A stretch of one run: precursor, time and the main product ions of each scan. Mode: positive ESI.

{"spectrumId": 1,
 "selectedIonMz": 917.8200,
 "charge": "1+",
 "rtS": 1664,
 "mz": [899.9225, 859.7145, 857.6270, 661.7255, 648.6078, 647.6899, 637.7308, 635.5969, 634.4491, 594.2661],
 "h": [95, 41, 47, 33, 30, 33, 31, 100, 40, 30]}

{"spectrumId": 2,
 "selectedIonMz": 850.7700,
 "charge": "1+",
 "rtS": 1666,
 "mz": [833.6771, 579.4931, 578.4678, 577.4566, 576.4734, 575.4930, 553.4634, 552.4716, 551.4858, 550.4632],
 "h": [12, 19, 15, 100, 82, 26, 65, 67, 44, 22]}

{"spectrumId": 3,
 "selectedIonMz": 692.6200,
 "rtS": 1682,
 "mz": [675.5735, 674.5945, 573.3663, 563.5048, 371.3102, 370.3678, 369.3977, 306.3418],
 "h": [31, 9, 3, 4, 61, 100, 37, 3]}

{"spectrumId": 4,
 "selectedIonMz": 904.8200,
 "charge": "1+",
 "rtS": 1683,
 "mz": [887.6989, 886.7318, 605.4189, 604.6102, 603.7552],
 "h": [12, 11, 39, 100, 54]}

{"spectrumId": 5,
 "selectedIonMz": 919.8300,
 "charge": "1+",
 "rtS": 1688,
 "mz": [911.5981, 902.8353, 901.9207, 873.7553, 658.4259, 641.6462, 623.4769, 603.4556, 577.5945, 551.2656],
 "h": [35, 46, 100, 35, 38, 63, 66, 41, 92, 74]}

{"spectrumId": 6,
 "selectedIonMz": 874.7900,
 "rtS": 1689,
 "mz": [857.7733, 857.1521, 839.7477, 603.5277, 601.5164, 577.5311, 576.9149, 575.4938],
 "h": [43, 3, 7, 11, 100, 76, 4, 85]}

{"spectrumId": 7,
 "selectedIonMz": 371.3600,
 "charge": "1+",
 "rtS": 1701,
 "mz": [288.2644, 274.2762, 260.2304, 259.1986, 258.1996, 245.2635, 244.2164, 243.2138, 216.1552, 135.0487],
 "h": [55, 53, 71, 47, 54, 41, 100, 51, 42, 38]}

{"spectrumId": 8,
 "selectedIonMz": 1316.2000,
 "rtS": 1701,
 "mz": [1299.0283, 1297.9324, 1281.2556, 1267.1061, 1258.3878, 1238.0602, 1227.0144, 1226.1084, 984.7933, 753.7743],
 "h": [20, 100, 6, 21, 6, 10, 15, 3, 7, 7]}

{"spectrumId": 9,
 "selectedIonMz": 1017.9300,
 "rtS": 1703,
 "mz": [737.6153, 729.5814, 649.4853, 647.5071, 565.3981, 493.3771, 369.2461],
 "h": [3, 4, 51, 26, 6, 8, 100]}

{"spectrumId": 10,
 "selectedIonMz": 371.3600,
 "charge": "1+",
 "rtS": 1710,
 "mz": [288.2808, 260.2359, 259.2219, 258.2145, 245.2043, 244.1997, 234.2088, 216.1546, 162.0831, 161.0624],
 "h": [62, 65, 53, 52, 60, 100, 50, 50, 58, 54]}

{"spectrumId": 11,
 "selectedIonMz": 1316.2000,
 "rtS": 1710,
 "mz": [1298.9789, 1298.0658, 1297.4265, 1279.6161, 1265.7828, 1244.1105, 1230.9637, 1183.9224, 1183.0099, 947.8314],
 "h": [83, 100, 61, 52, 26, 40, 23, 53, 30, 22]}

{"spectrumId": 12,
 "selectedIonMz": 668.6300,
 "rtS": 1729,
 "mz": [659.4096, 651.4409, 650.4436, 610.2740, 371.2710, 370.2688, 369.2803, 311.3398, 300.9260, 283.1446],
 "h": [11, 27, 32, 8, 90, 100, 39, 35, 9, 31]}

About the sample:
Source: Homo sapiens
Acquired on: LTQ Velos ETD
Clinical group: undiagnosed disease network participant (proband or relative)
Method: LC-MS/MS lipidomics, positive mode
Material: blood plasma
Project: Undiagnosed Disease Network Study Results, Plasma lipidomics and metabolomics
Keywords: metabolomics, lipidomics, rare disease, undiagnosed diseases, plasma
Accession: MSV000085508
